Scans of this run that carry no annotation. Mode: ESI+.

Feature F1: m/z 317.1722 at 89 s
Top [above 60% of base peak] | 245.1122

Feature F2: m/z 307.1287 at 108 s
Top [above 60% of base peak] | 307.1303
Mid [5-25%] | 289.1191
Low [below 5%] | 243.0826, 245.1277, 247.1087, 261.0902, 261.1256, 262.1064, 263.1385, 271.1075, 279.1323, 289.0835, 289.1533, 290.0998

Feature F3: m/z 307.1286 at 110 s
Top [above 60% of base peak] | 307.1302
Mid [5-25%] | 289.1191
Low [below 5%] | 243.0828, 245.1281, 247.1100, 261.0866, 261.1239, 263.1382, 275.0999, 279.1017, 279.1315, 289.0831, 289.1542, 290.0998

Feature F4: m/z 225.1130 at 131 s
Top [above 60% of base peak] | 225.1105
Low [below 5%] | 165.0547, 179.0695, 179.0826, 179.1040, 197.0945, 207.0785, 207.1135, 208.0960, 219.0789

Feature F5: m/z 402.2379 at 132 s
Top [above 60% of base peak] | 402.2371
Mid [5-25%] | 321.0979, 339.1086, 349.0926, 367.0999, 384.1212, 384.1572
Low [below 5%] | 293.1025, 303.0836, 331.0834, 356.1238, 358.1366, 366.1191, 385.1103

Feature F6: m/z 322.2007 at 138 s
Top [above 60% of base peak] | 322.2018
Low [below 5%] | 290.1587, 304.1212, 304.1620, 305.1149

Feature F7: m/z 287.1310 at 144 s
Top [above 60% of base peak] | 287.1322
Mid [5-25%] | 75.0258, 179.1062, 243.1403
Low [below 5%] | 103.0208, 121.0314, 161.0952, 177.0666, 209.0989, 221.1165, 241.0816, 259.1116, 269.0905, 269.1196

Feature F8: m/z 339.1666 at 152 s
Top [above 60% of base peak] | 226.0812
High [25-60%] | 277.1660, 321.1454
Mid [5-25%] | 89.9985, 267.1803, 279.1682, 293.1555, 295.1753, 307.1282, 324.1675
Low [below 5%] | 121.8460, 293.1132, 321.1828

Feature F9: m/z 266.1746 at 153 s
Top [above 60% of base peak] | 266.1749
Mid [5-25%] | 248.0905, 248.1275
Low [below 5%] | 192.1004, 204.1018, 206.0797, 206.1163, 220.0955, 230.0794, 234.0758, 234.1115, 238.1063, 248.0568, 248.1086

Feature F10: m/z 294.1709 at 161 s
Top [above 60% of base peak] | 294.1693
Low [below 5%] | 150.0768, 233.0924, 248.0906, 249.1247, 262.1054, 276.0837, 276.1191, 276.1594, 277.0841, 277.1176

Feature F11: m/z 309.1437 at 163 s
Top [above 60% of base peak] | 309.1461
Mid [5-25%] | 291.1346
Low [below 5%] | 131.0510, 222.1855, 247.1443, 261.2289, 263.1397, 265.1559, 273.1238, 277.1180, 281.1183, 291.0994, 291.1716

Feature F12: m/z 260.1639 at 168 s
Top [above 60% of base peak] | 260.1635
Low [below 5%] | 186.1484, 214.0849, 218.0791, 218.1200, 228.0653, 228.1690, 232.0592, 232.0938, 232.1336, 242.0825

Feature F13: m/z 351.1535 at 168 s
Top [above 60% of base peak] | 351.1556
Mid [5-25%] | 319.1284, 333.1076, 333.1444
Low [below 5%] | 193.0710, 287.1018, 291.0992, 291.1332, 305.1171, 305.1480, 307.1654, 316.1180, 323.1252, 334.1290

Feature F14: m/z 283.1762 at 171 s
Top [above 60% of base peak] | 89.0595, 89.9187, 91.9425, 152.0561, 163.9541, 265.1223, 275.1181
High [25-60%] | 58.9490, 133.0847, 203.7963, 222.9966, 235.7396

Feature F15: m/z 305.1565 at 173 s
Top [above 60% of base peak] | 273.1226, 287.1004, 287.1387
High [25-60%] | 259.1062, 287.0642

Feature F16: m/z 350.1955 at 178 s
Top [above 60% of base peak] | 350.1974
Low [below 5%] | 332.1530, 332.1878

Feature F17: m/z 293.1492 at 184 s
Top [above 60% of base peak] | 293.1501
Mid [5-25%] | 275.1386
Low [below 5%] | 130.0854, 136.0746, 233.1278, 243.1123, 247.1126, 247.1451, 249.1231, 249.1601, 261.0860, 261.1224, 275.1041, 276.1227

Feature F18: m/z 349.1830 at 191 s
Top [above 60% of base peak] | 349.1805
Low [below 5%] | 205.0976, 289.0342, 289.1195, 303.1359, 303.1713, 305.1523, 317.0777, 317.1141, 317.1500, 321.1492, 331.1296, 331.1663

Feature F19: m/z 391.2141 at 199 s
Top [above 60% of base peak] | 373.1394
High [25-60%] | 373.1775
Mid [5-25%] | 99.0747, 308.8858, 316.9521, 317.1505, 331.1299, 345.1435, 347.1254, 347.1625, 359.1246, 359.1638, 363.1245, 369.0752

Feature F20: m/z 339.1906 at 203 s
Top [above 60% of base peak] | 339.1922
Mid [5-25%] | 204.1373, 324.1665
Low [below 5%] | 145.1004, 157.8860, 187.1100, 251.1374, 254.9606, 265.1261, 265.1508, 307.1302, 307.1646, 321.1436, 321.1826

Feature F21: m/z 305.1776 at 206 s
Top [above 60% of base peak] | 287.1371
High [25-60%] | 245.0926, 273.0864, 273.1230, 287.1001
Mid [5-25%] | 99.0791, 111.1231, 143.1051, 243.1568, 245.1264, 259.1080, 277.1178

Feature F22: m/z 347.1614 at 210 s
Top [above 60% of base peak] | 347.1611
Mid [5-25%] | 315.1316
Low [below 5%] | 165.0712, 186.1556, 273.1250, 287.1017, 303.1694, 315.0978, 319.1315, 329.1136, 329.1493

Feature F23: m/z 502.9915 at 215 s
Top [above 60% of base peak] | 328.1852, 345.1310, 484.2057
High [25-60%] | 113.0166, 125.8883, 225.1004, 285.2811, 293.1120, 350.2827, 390.1272, 416.3846, 446.3747, 480.6871, 485.1520

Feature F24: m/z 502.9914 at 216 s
Top [above 60% of base peak] | 345.1288
High [25-60%] | 137.0585, 484.1996
Mid [5-25%] | 55.9110, 65.0206, 68.9368, 153.0651, 173.8680, 188.1368, 279.1796, 361.6922, 375.1851, 410.9654

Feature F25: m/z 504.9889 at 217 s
Top [above 60% of base peak] | 56.0284, 178.0860, 338.1611, 486.1882
High [25-60%] | 93.8840, 117.9126, 129.1028, 136.0850, 140.0083, 330.8196, 430.9304, 457.1892, 460.2128, 473.1541

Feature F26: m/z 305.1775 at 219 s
Top [above 60% of base peak] | 245.0921, 273.1245, 287.1035, 287.1412
High [25-60%] | 59.0679, 84.0755, 99.0802, 115.0762, 131.8379, 134.8190, 205.0978, 245.1297, 259.1067, 271.2325

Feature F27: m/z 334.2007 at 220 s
Top [above 60% of base peak] | 334.2004
Low [below 5%] | 316.1889

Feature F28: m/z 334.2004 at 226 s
Top [above 60% of base peak] | 334.2015
Low [below 5%] | 316.1899

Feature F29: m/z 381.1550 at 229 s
Top [above 60% of base peak] | 349.1413, 363.1563
High [25-60%] | 195.0646, 321.1440, 335.1629, 363.1951
Mid [5-25%] | 293.1136, 303.1335, 307.1294, 345.1468, 349.1004, 349.1758, 363.1224, 363.2310

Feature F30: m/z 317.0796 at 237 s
Top [above 60% of base peak] | 167.0337, 176.1064, 177.1097, 302.0434
High [25-60%] | 123.1164, 173.1325, 257.0949, 285.1253, 299.1691

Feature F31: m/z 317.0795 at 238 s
Top [above 60% of base peak] | 167.0324, 302.0402
High [25-60%] | 173.1332, 176.1072, 248.1052, 289.1219

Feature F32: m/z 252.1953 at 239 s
Top [above 60% of base peak] | 252.1945
Low [below 5%] | 238.0349

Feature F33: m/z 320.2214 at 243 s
Top [above 60% of base peak] | 320.2235
Low [below 5%] | 260.1999, 278.2105, 288.1240, 302.2088

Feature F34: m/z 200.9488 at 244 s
Top [above 60% of base peak] | 200.9475
Mid [5-25%] | 177.0693
Low [below 5%] | 172.9526, 176.0613, 195.0803

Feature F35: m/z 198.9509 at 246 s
Top [above 60% of base peak] | 198.9496
Mid [5-25%] | 187.0538, 193.0644
Low [below 5%] | 165.0693, 169.0642, 170.9547, 174.0462, 175.0537, 179.0487, 189.0694

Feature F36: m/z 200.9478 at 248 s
Top [above 60% of base peak] | 200.9477
High [25-60%] | 177.0695
Mid [5-25%] | 176.0616, 195.0803
Low [below 5%] | 172.9529, 189.0705

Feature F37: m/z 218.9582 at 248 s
Top [above 60% of base peak] | 209.0369
High [25-60%] | 190.0844, 191.0842, 203.0843

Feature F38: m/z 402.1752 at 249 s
Top [above 60% of base peak] | 236.1491, 384.1522
High [25-60%] | 75.9693, 79.9660, 100.9816, 145.9582, 207.9034, 219.9680, 276.1682, 385.1493

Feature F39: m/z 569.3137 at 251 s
Top [above 60% of base peak] | 569.3154
Low [below 5%] | 166.8039, 193.2434, 213.0756, 218.9482, 244.0144, 253.1192, 307.1786, 347.6784, 365.3041, 392.1858, 410.6953, 419.7522, 550.2148

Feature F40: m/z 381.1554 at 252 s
Top [above 60% of base peak] | 381.1604
High [25-60%] | 316.1165, 317.1196, 349.1425
Mid [5-25%] | 119.0854, 243.0810, 289.1194, 321.1469, 345.1432, 348.1444, 349.1018, 349.1769, 363.1622, 363.1946

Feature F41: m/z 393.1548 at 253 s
Top [above 60% of base peak] | 235.1790, 314.1256, 333.1432, 347.1597, 361.1393, 361.1761, 375.1539, 375.1898
High [25-60%] | 122.1243, 173.0241, 255.9547, 301.1550, 333.1796, 347.1976

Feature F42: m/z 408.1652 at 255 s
Top [above 60% of base peak] | 377.1728, 391.1870
High [25-60%] | 349.1399, 349.1777, 377.1342, 391.1461
Mid [5-25%] | 66.8979, 69.9894, 120.8460, 233.8230, 245.8417, 281.1531, 292.3372, 317.1114

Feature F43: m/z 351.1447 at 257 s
Top [above 60% of base peak] | 319.1638
High [25-60%] | 287.1393, 291.1341, 305.1117, 319.1283, 333.1426, 333.1844
Mid [5-25%] | 171.8191, 195.8819, 221.2128, 259.1085, 322.6694, 323.0974, 340.3303

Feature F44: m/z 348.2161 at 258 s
Top [above 60% of base peak] | 348.2187
Low [below 5%] | 158.0606, 316.1895

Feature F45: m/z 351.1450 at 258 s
Top [above 60% of base peak] | 287.1380, 319.1295, 319.1646, 333.1441
High [25-60%] | 291.1337, 333.1818
Mid [5-25%] | 83.0972, 109.9410, 117.0269, 249.2598, 277.8590, 291.1033, 303.7454

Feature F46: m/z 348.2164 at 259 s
Top [above 60% of base peak] | 348.2182
Low [below 5%] | 316.1901

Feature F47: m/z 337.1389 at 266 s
Top [above 60% of base peak] | 245.0911, 337.1421
High [25-60%] | 287.1015, 305.1120
Mid [5-25%] | 241.0960, 242.0795, 259.1068, 270.0753, 277.1169
Low [below 5%] | 217.0967, 244.0981, 319.1302

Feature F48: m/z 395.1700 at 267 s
Top [above 60% of base peak] | 395.1713
Mid [5-25%] | 349.3576, 363.1181, 363.1530, 363.1937, 377.1288, 377.2071, 377.2474, 383.9996
Low [below 5%] | 143.9160, 177.2021, 321.1464, 335.1597, 361.6662

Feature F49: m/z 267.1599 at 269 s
Top [above 60% of base peak] | 267.1581
Low [below 5%] | 193.0491, 207.0992, 207.1360, 221.1144, 221.1336, 225.0918, 225.1281, 235.1086, 235.1325, 239.0678, 239.1049, 239.1423, 249.1318

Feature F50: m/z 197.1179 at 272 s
Top [above 60% of base peak] | 185.0382, 187.0537, 191.0486
High [25-60%] | 163.0538, 173.0383
Mid [5-25%] | 115.0538, 123.0224, 139.0537, 143.0484, 153.0330, 167.0485, 177.0331, 185.0588, 195.0436

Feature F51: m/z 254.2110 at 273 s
Top [above 60% of base peak] | 254.2106
Low [below 5%] | 84.0803, 158.0149, 172.0305, 182.0148, 196.0300, 206.0148

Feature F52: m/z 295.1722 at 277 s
Top [above 60% of base peak] | 295.1712
Low [below 5%] | 125.0960, 137.0411, 143.0519, 143.0857, 145.1015, 159.1176, 161.0964, 191.0888, 289.0656

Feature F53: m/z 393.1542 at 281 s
Top [above 60% of base peak] | 361.1772, 375.1557, 375.1931
High [25-60%] | 168.9959, 302.2112, 333.1438, 361.1390, 384.0000
Mid [5-25%] | 92.9559, 105.0574, 143.0110, 305.0106, 363.3900, 378.1111

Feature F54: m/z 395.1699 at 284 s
Top [above 60% of base peak] | 395.1712
Mid [5-25%] | 199.1350, 363.1588, 363.1941, 377.1670, 377.2100, 377.2478, 383.9958
Low [below 5%] | 64.9239, 70.9603, 95.9902, 99.0334, 335.1607, 363.1196

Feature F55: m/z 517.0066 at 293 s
Top [above 60% of base peak] | 438.1693
High [25-60%] | 75.9780, 103.1391, 217.1256, 236.1499, 267.9881, 280.3293, 351.0561, 354.0742, 401.7379, 420.1584, 426.0256, 474.2421, 498.2321

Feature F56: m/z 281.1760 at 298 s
Top [above 60% of base peak] | 281.1738
Mid [5-25%] | 263.1634
Low [below 5%] | 264.2316

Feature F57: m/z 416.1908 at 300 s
Top [above 60% of base peak] | 193.1215, 291.1942
High [25-60%] | 69.0786, 160.8813, 175.1120, 192.1390, 306.2042, 349.2031, 372.2550, 398.1707
Mid [5-25%] | 113.9086, 218.2130, 291.7817, 328.7878

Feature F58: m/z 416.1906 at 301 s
Top [above 60% of base peak] | 193.1217, 291.1953
High [25-60%] | 122.0948, 163.1084, 175.1111, 269.1281, 328.9085, 339.8003, 356.1603, 378.3319, 384.1485, 395.1232
Mid [5-25%] | 119.9022, 121.0518

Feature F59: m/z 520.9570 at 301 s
Top [above 60% of base peak] | 131.0845, 365.1716
High [25-60%] | 90.0198, 116.8729, 121.0645, 133.1004, 150.1708, 157.0992, 279.1735, 291.1234, 330.2246, 363.1525, 378.9776, 388.7811

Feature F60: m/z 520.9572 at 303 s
Top [above 60% of base peak] | 97.1253, 105.0375, 117.8688, 131.8970, 157.1005, 165.0680, 246.8105, 365.1718, 431.1996, 488.1997
High [25-60%] | 184.8545, 224.2825, 283.2087, 385.1667

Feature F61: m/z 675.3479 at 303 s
Top [above 60% of base peak] | 675.3464
High [25-60%] | 176.1065, 602.3480
Mid [5-25%] | 75.0378, 119.8932, 177.1116, 601.3458
Low [below 5%] | 103.9631, 134.8329, 234.1117, 269.9171, 317.0676, 333.3593, 345.8461

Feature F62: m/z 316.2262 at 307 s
Top [above 60% of base peak] | 316.2257
Low [below 5%] | 301.0671

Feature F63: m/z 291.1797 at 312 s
Top [above 60% of base peak] | 263.1060, 271.0161, 273.1261, 281.0375
High [25-60%] | 231.1015, 233.0384, 245.1166, 263.1413, 267.0207, 273.0882, 276.1125, 279.0226, 285.0330, 289.0270

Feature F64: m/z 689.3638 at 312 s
Top [above 60% of base peak] | 689.3614
Mid [5-25%] | 190.1220, 220.1323, 248.1272, 615.3614
Low [below 5%] | 191.1294, 307.1665, 534.7852

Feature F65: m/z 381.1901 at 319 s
Top [above 60% of base peak] | 381.1867
Mid [5-25%] | 121.1010, 171.1168, 257.1170, 285.1139, 292.1378, 293.1404, 303.1245, 321.1489, 331.1203, 349.1400, 352.1602, 353.1608, 363.1426

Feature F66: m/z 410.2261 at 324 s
Top [above 60% of base peak] | 410.2267
Low [below 5%] | 154.0858, 310.1736, 372.2527, 373.2558

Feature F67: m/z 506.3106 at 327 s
Top [above 60% of base peak] | 506.3122
High [25-60%] | 110.0959, 488.2994
Mid [5-25%] | 432.3096
Low [below 5%] | 414.3008, 460.3083, 470.2896, 478.3145

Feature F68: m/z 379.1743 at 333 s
Top [above 60% of base peak] | 361.2473
High [25-60%] | 379.1744

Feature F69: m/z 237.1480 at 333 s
Top [above 60% of base peak] | 237.0695
Mid [5-25%] | 237.1259
Low [below 5%] | 236.0573, 237.0131, 237.0266, 237.0403, 237.1619

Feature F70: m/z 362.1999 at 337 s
Top [above 60% of base peak] | 298.2001
Mid [5-25%] | 192.0680

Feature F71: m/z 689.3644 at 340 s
Top [above 60% of base peak] | 689.3619
High [25-60%] | 176.1064, 601.3465
Mid [5-25%] | 602.3497
Low [below 5%] | 177.1101, 206.1168, 234.1114

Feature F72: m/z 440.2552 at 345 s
Top [above 60% of base peak] | 408.2292
Mid [5-25%] | 226.2205, 236.1649, 302.0448, 404.2806, 422.2093, 422.2901, 431.9993
Low [below 5%] | 50.0656, 69.0073, 71.0564, 131.8595, 202.0822, 247.0611

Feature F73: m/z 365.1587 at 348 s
Top [above 60% of base peak] | 365.1535
Mid [5-25%] | 305.1440, 333.1426, 347.1524
Low [below 5%] | 231.1022, 247.1332, 287.1286, 301.1447, 302.0468, 329.1396, 329.1766, 333.1084, 337.1784, 347.1887

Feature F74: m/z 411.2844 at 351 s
Top [above 60% of base peak] | 411.2858
Mid [5-25%] | 393.2736

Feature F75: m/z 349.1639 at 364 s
Top [above 60% of base peak] | 266.1288, 317.1118, 331.1616
High [25-60%] | 243.1021, 257.1180, 271.1344, 285.1220, 285.1507, 289.1171, 289.1475, 303.1331, 317.1462, 331.1229, 331.1926

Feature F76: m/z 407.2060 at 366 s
Top [above 60% of base peak] | 407.2090
Mid [5-25%] | 84.0650, 99.1256, 123.0788, 125.0099, 142.8882, 145.8203, 223.2641, 244.0974, 292.7475, 309.9716, 362.1695, 364.1417, 375.1570

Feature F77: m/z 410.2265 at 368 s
Top [above 60% of base peak] | 410.2264
Low [below 5%] | 154.0858, 164.1065, 208.1325, 310.1739, 372.2524

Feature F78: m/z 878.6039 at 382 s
Top [above 60% of base peak] | 420.3306, 464.3569, 508.3829, 552.4089, 878.6022
High [25-60%] | 332.2788, 376.3044, 509.3871, 553.4120, 596.4348, 640.4602
Mid [5-25%] | 184.2055, 421.3338, 465.3605

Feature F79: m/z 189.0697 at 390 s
Top [above 60% of base peak] | 189.0694
Low [below 5%] | 169.0599

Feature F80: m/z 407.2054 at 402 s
Top [above 60% of base peak] | 123.0805, 147.0798, 165.0902, 269.1177, 285.1219, 329.1404, 361.1666, 375.1479, 389.2021
High [25-60%] | 107.0852, 161.0960, 287.1289, 363.1793, 389.1598

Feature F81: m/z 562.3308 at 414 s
Top [above 60% of base peak] | 562.3312
Mid [5-25%] | 156.1013, 488.2940, 526.3104, 544.3206, 545.3236
Low [below 5%] | 452.2745, 470.2833, 487.2993, 489.2961, 508.2970, 525.3138, 527.3118, 543.3242

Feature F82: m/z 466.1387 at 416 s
Top [above 60% of base peak] | 64.9566, 84.0576, 88.0347, 100.8969, 133.0493, 143.8191, 207.7678, 241.7774, 318.0075, 321.0435, 339.0452, 357.4278, 380.7371, 388.6740

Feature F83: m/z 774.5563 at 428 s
Top [above 60% of base peak] | 448.3614, 536.4135, 774.5549
High [25-60%] | 360.3094, 404.3354, 492.3877
Mid [5-25%] | 212.2378, 361.3114, 449.3646, 493.3918, 537.4181, 580.4393, 624.4648
Low [below 5%] | 86.0606

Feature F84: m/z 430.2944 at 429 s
Top [above 60% of base peak] | 96.0801, 430.2961
High [25-60%] | 112.0750
Mid [5-25%] | 95.0484, 109.0643, 109.1006, 121.0639, 121.1005, 124.0747, 126.0903, 135.0793, 135.1158, 147.1158, 412.2831

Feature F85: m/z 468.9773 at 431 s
Top [above 60% of base peak] | 468.9767
Mid [5-25%] | 169.0128, 174.0672, 175.0746
Low [below 5%] | 170.0161, 176.0786, 186.0155, 300.9714, 326.9507, 342.0725

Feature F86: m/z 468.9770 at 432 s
Top [above 60% of base peak] | 468.9771
Mid [5-25%] | 169.0130, 174.0673
Low [below 5%] | 175.0749, 176.0785, 186.0157, 300.9714, 326.9506, 342.0728

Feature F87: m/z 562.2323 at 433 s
Top [above 60% of base peak] | 196.1326
High [25-60%] | 122.0957, 543.3677, 562.2249
Mid [5-25%] | 59.9263, 63.0904, 81.0651, 93.1263, 112.8574, 125.8681, 180.8833, 183.9454, 259.0394

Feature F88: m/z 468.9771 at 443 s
Top [above 60% of base peak] | 468.9765
Mid [5-25%] | 169.0127, 174.0671
Low [below 5%] | 175.0747, 176.0780, 186.0154, 300.9712, 326.9503, 342.0724

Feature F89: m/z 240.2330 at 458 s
Top [above 60% of base peak] | 240.2314
Low [below 5%] | 183.1742

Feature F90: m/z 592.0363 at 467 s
Top [above 60% of base peak] | 372.1479
High [25-60%] | 374.1450, 592.0349
Mid [5-25%] | 258.1248, 354.1374, 429.9907, 454.0712, 574.0233
Low [below 5%] | 96.0803, 260.1211

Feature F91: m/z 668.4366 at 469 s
Top [above 60% of base peak] | 668.4383
High [25-60%] | 155.1062, 298.2001, 650.4250
Mid [5-25%] | 88.0388, 211.1320, 215.1268, 261.1476, 279.1577, 280.1895, 336.2528, 354.2630, 624.4423, 632.4130

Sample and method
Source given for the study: environmental samples
Acquired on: LTQ Orbitrap Elite
Sample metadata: extract: PPL solid-phase extraction; method: positive mode DDA LC-MS/MS, LTQ Orbitrap Elite; setting: coastal pier, diel sampling; material: seawater dissolved organic matter
Data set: Scripps Diel Pier Study 2022 DOM Positive Mode
Keywords: DOM, Non-targeted LC-MS/MS, marine, diel
